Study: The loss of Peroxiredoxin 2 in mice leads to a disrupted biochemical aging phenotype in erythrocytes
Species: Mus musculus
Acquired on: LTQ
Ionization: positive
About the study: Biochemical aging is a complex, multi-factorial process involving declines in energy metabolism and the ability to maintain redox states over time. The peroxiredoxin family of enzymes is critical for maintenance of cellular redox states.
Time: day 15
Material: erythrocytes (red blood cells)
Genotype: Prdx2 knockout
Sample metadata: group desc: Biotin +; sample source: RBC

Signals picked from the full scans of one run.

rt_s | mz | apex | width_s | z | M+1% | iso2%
164 | 202.0 | 1.7e7 | 2 | 1 | 8 | 1
164 | 398.7 | 1.2e6 | 2 | 1 | 40 | -
164 | 400.7 | 7.1e5 | 2 | 1 | 23 | 19
164 | 593.8 | 1.2e5 | 2 | 1 | 58 | -
164 | 367.8 | 9.1e4 | 2 | - | - | -
165 | 398.0 | 1.3e5 | 2 | - | - | -
171 | 402.1 | 1.8e5 | 2 | 1 | 20 | 4
175 | 124.1 | 9.4e4 | 25 | - | - | -
177 | 490.5 | 1.1e5 | 1 | - | - | -
177 | 244.0 | 1.0e7 | 2 | 1 | 13 | -
177 | 246.0 | 9.4e6 | 2 | 1 | 11 | 1
177 | 486.6 | 1.2e5 | 2 | - | - | -
179 | 195.9 | 2.3e5 | 25 | - | - | -
179 | 197.0 | 1.8e5 | 2 | - | - | -
180 | 446.2 | 1.1e5 | 2 | 1 | 18 | 6
187 | 299.1 | 6.5e5 | 2 | 1 | 21 | 11
188 | 490.2 | 9.0e4 | 2 | 1 | 24 | 5
190 | 454.9 | 2.7e5 | 3 | 1 | 7 | 5
191 | 234.0 | 4.2e6 | 2 | 1 | 10 | 2
191 | 217.1 | 1.4e6 | 2 | 1 | 11 | 2
191 | 239.1 | 4.2e5 | 2 | 1 | 13 | 4
191 | 449.5 | 2.3e5 | 2 | 1 | 18 | 2
191 | 139.1 | 1.8e5 | 3 | 1 | 12 | -
196 | 327.0 | 3.9e5 | 2 | 1 | 19 | 12
204 | 151.1 | 1.7e6 | 2 | 1 | 17 | -
204 | 173.0 | 1.2e5 | 7 | - | - | -
204 | 150.2 | 1.9e5 | 3 | - | - | -
213 | 166.1 | 1.1e5 | 2 | - | - | -
213 | 417.2 | 1.0e5 | 4 | - | - | -
213 | 205.1 | 1.0e5 | 3 | - | - | -
213 | 445.9 | 1.1e5 | 3 | - | - | -
213 | 446.9 | 9.9e4 | 3 | - | - | -
213 | 182.2 | 2.2e6 | 2 | 1 | 16 | 3
213 | 360.6 | 4.3e5 | 2 | - | - | -
213 | 204.1 | 3.8e5 | 3 | - | - | -
213 | 361.8 | 2.1e5 | 2 | 1 | 21 | -
213 | 594.9 | 1.1e5 | 2 | 1 | 49 | -
213 | 579.0 | 9.5e4 | 2 | 1 | 57 | -
214 | 198.0 | 2.0e7 | 2 | 1 | 23 | 3
214 | 181.1 | 7.9e6 | 2 | - | - | -
214 | 203.0 | 1.5e6 | 3 | - | - | -
214 | 377.5 | 9.3e5 | 2 | 1 | 37 | 12
214 | 136.2 | 1.8e5 | 4 | 1 | 18 | -
214 | 179.2 | 1.1e5 | 2 | - | - | -
214 | 240.0 | 9.7e4 | 2 | - | - | -
214 | 180.2 | 9.7e5 | 2 | - | - | -
214 | 135.1 | 7.6e5 | 4 | - | - | -
214 | 377.8 | 3.8e5 | 4 | - | - | -
214 | 376.4 | 1.8e5 | 3 | - | - | -
214 | 202.1 | 1.6e5 | 3 | - | - | -
214 | 382.8 | 1.4e5 | 2 | - | - | -
216 | 123.1 | 2.8e5 | 2 | - | - | -
216 | 124.1 | 9.0e4 | 40 | - | - | -
219 | 173.0 | 1.3e5 | 88 | - | - | -
219 | 190.0 | 8.9e4 | 3 | - | - | -
227 | 315.9 | 9.3e4 | 2 | 1 | 23 | 24
227 | 167.0 | 2.6e5 | 2 | - | - | -
227 | 168.1 | 1.2e5 | 19 | - | - | -
227 | 150.1 | 1.7e6 | 3 | - | - | -
227 | 151.1 | 6.3e5 | 7 | - | - | -
227 | 172.1 | 1.3e5 | 2 | - | - | -
227 | 299.0 | 8.9e4 | 2 | - | - | -
228 | 149.0 | 1.3e5 | 5 | - | - | -
229 | 378.0 | 1.3e5 | 2 | - | - | -
229 | 377.1 | 1.2e5 | 2 | - | - | -
235 | 361.1 | 1.4e5 | 2 | 1 | 31 | -
235 | 206.1 | 1.2e5 | 2 | - | - | -
237 | 319.9 | 1.7e5 | 2 | - | - | -
237 | 324.2 | 1.5e5 | 3 | - | - | -
237 | 302.1 | 1.3e5 | 2 | - | - | -
237 | 301.1 | 1.3e5 | 2 | - | - | -
237 | 288.2 | 1.2e5 | 2 | 1 | 23 | -
238 | 318.9 | 3.1e5 | 2 | - | - | -
251 | 212.0 | 1.8e6 | 2 | 1 | 25 | 3
251 | 195.1 | 3.6e5 | 2 | - | - | -
251 | 195.9 | 1.9e5 | 56 | - | - | -
251 | 217.1 | 1.4e5 | 3 | - | - | -
251 | 253.9 | 1.1e5 | 2 | - | - | -
254 | 278.2 | 1.3e7 | 2 | 1 | 19 | 2
254 | 590.9 | 1.0e5 | 2 | - | - | -
275 | 225.9 | 9.9e5 | 2 | - | - | -
275 | 227.0 | 2.8e5 | 2 | 1 | 21 | -
275 | 209.1 | 2.0e5 | 2 | - | - | -
275 | 268.0 | 9.9e4 | 2 | - | - | -
275 | 231.1 | 9.5e4 | 2 | - | - | -
276 | 390.0 | 1.6e5 | 2 | 1 | 38 | 15
276 | 514.2 | 1.5e5 | 2 | 1 | 28 | 11
276 | 389.0 | 1.1e5 | 2 | - | - | -
278 | 331.0 | 6.5e5 | 2 | - | - | -
278 | 331.9 | 4.3e5 | 2 | 1 | 26 | 8
278 | 314.1 | 3.0e5 | 2 | - | - | -
278 | 268.2 | 2.0e5 | 2 | - | - | -
278 | 336.2 | 1.6e5 | 2 | - | - | -
278 | 315.1 | 1.6e5 | 2 | - | - | -
278 | 269.2 | 1.1e5 | 2 | 1 | 29 | -
278 | 330.0 | 1.2e5 | 2 | - | - | -
280 | 615.2 | 6.4e5 | 2 | 1 | 36 | 8
281 | 102.2 | 5.8e5 | 110 | 1 | 9 | 14
281 | 223.0 | 2.9e5 | 2 | 1 | 21 | -
281 | 417.3 | 1.9e5 | 2 | - | - | -
281 | 245.1 | 1.0e5 | 2 | - | - | -
283 | 576.5 | 1.0e5 | 2 | - | - | -
283 | 180.3 | 9.9e4 | 10 | - | - | -
283 | 577.5 | 9.3e4 | 2 | - | - | -
284 | 585.4 | 1.3e5 | 2 | - | - | -
284 | 586.4 | 1.2e5 | 2 | 1 | 42 | -
284 | 594.2 | 1.9e5 | 2 | 1 | 52 | -
284 | 738.1 | 1.1e5 | 2 | - | - | -
284 | 603.0 | 1.8e5 | 1 | - | - | -
284 | 749.2 | 9.1e4 | 2 | 1 | 43 | -
284 | 484.2 | 8.9e4 | 2 | 1 | 23 | 12
285 | 611.9 | 2.6e5 | 2 | 1 | 47 | 29
285 | 604.0 | 1.2e5 | 2 | - | - | -
285 | 620.6 | 2.7e5 | 2 | - | - | -
285 | 771.2 | 1.0e5 | 2 | - | - | -
286 | 629.5 | 3.0e5 | 2 | 1 | 65 | -
286 | 621.5 | 1.9e5 | 2 | 1 | 59 | 17
286 | 528.3 | 1.2e5 | 3 | 1 | 40 | -
286 | 625.9 | 1.2e5 | 2 | 1 | 36 | -
286 | 782.2 | 9.6e4 | 2 | 1 | 29 | -
286 | 639.2 | 3.2e5 | 2 | 1 | 43 | 16
286 | 638.2 | 2.8e5 | 2 | - | - | -
286 | 535.7 | 9.9e4 | 2 | - | - | -
286 | 543.1 | 1.3e5 | 1 | - | - | -
286 | 793.3 | 1.2e5 | 2 | - | - | -
286 | 534.7 | 1.1e5 | 3 | - | - | -
287 | 647.0 | 3.3e5 | 2 | 1 | 58 | -
287 | 549.5 | 2.3e5 | 2 | - | - | -
287 | 648.9 | 2.1e5 | 2 | - | - | -
287 | 550.3 | 2.0e5 | 2 | - | - | -
287 | 542.3 | 1.7e5 | 2 | - | - | -
287 | 535.1 | 1.2e5 | 3 | - | - | -
287 | 643.8 | 1.1e5 | 2 | 1 | 42 | -
287 | 171.1 | 9.1e4 | 4 | - | - | -
287 | 543.9 | 8.8e4 | 2 | - | - | -
287 | 664.6 | 4.1e5 | 1 | - | - | -
287 | 656.1 | 4.0e5 | 3 | 1 | 58 | -
287 | 665.6 | 3.0e5 | 2 | - | - | -
287 | 557.8 | 2.5e5 | 2 | - | - | -
287 | 657.8 | 2.4e5 | 2 | 1 | 21 | -
287 | 649.2 | 1.7e5 | 3 | - | - | -
287 | 558.7 | 1.5e5 | 2 | - | - | -
287 | 661.2 | 1.5e5 | 2 | 1 | 65 | -
287 | 826.2 | 1.5e5 | 2 | 1 | 56 | -
287 | 654.2 | 1.3e5 | 2 | - | - | -
287 | 815.2 | 1.3e5 | 2 | - | - | -
287 | 158.2 | 1.0e5 | 2 | - | - | -
288 | 673.5 | 4.8e5 | 2 | - | - | -
288 | 564.3 | 4.4e5 | 2 | - | - | -
288 | 565.1 | 3.0e5 | 2 | 1 | 51 | -
288 | 557.0 | 2.6e5 | 2 | - | - | -
288 | 666.5 | 2.1e5 | 3 | 1 | 32 | -
288 | 837.1 | 1.5e5 | 2 | 1 | 76 | -
288 | 670.0 | 1.5e5 | 2 | 1 | 40 | -
288 | 663.2 | 1.1e5 | 2 | - | - | -
288 | 682.3 | 5.1e5 | 2 | 1 | 42 | -
288 | 571.6 | 3.4e5 | 2 | - | - | -
288 | 572.4 | 3.0e5 | 2 | 1 | 52 | -
288 | 675.4 | 2.3e5 | 2 | - | - | -
288 | 678.6 | 1.6e5 | 3 | 1 | 58 | -
288 | 569.0 | 1.5e5 | 2 | - | - | -
288 | 244.2 | 1.5e5 | 2 | - | - | -
288 | 554.5 | 1.3e5 | 2 | - | - | -
288 | 680.7 | 1.3e5 | 2 | - | - | -
288 | 569.8 | 1.3e5 | 2 | - | - | -
288 | 849.8 | 1.2e5 | 2 | 1 | 52 | -
288 | 672.0 | 1.2e5 | 3 | - | - | -
288 | 691.1 | 4.4e5 | 2 | - | - | -
288 | 586.3 | 4.1e5 | 3 | - | - | -
288 | 594.0 | 4.1e5 | 2 | - | - | -
288 | 692.0 | 3.2e5 | 2 | - | - | -
288 | 576.3 | 2.4e5 | 3 | 1 | 32 | -
288 | 692.9 | 2.4e5 | 2 | 1 | 40 | -
288 | 696.4 | 2.1e5 | 2 | 1 | 27 | -
288 | 580.6 | 1.9e5 | 3 | - | - | -
288 | 256.0 | 1.6e5 | 2 | 1 | 21 | -
288 | 687.6 | 1.5e5 | 2 | 1 | 60 | -
288 | 689.5 | 1.5e5 | 2 | - | - | -
288 | 684.9 | 1.4e5 | 3 | - | - | -
288 | 686.2 | 1.4e5 | 3 | - | - | -
288 | 859.3 | 1.2e5 | 2 | - | - | -
288 | 860.5 | 1.1e5 | 2 | - | - | -
288 | 574.9 | 1.1e5 | 2 | - | - | -
289 | 708.7 | 5.8e5 | 1 | 1 | 57 | -
289 | 587.1 | 4.7e5 | 2 | 1 | 30 | -
289 | 699.9 | 4.4e5 | 2 | - | - | -
289 | 700.8 | 4.1e5 | 2 | 1 | 68 | -
289 | 717.4 | 3.7e5 | 2 | - | - | -
289 | 582.2 | 1.6e5 | 2 | 1 | 50 | -
289 | 870.2 | 1.3e5 | 2 | - | - | -
289 | 695.0 | 1.3e5 | 2 | - | - | -
289 | 698.4 | 1.2e5 | 2 | - | - | -
289 | 881.1 | 1.2e5 | 2 | - | - | -
289 | 585.0 | 1.2e5 | 2 | - | - | -
289 | 882.6 | 1.1e5 | 2 | - | - | -
289 | 590.6 | 1.0e5 | 2 | - | - | -
289 | 448.1 | 9.9e4 | 2 | 1 | 27 | -
289 | 616.3 | 1.9e6 | 2 | 1 | 49 | 13
289 | 601.8 | 5.3e5 | 2 | 1 | 46 | -
289 | 608.4 | 4.6e5 | 2 | - | - | -
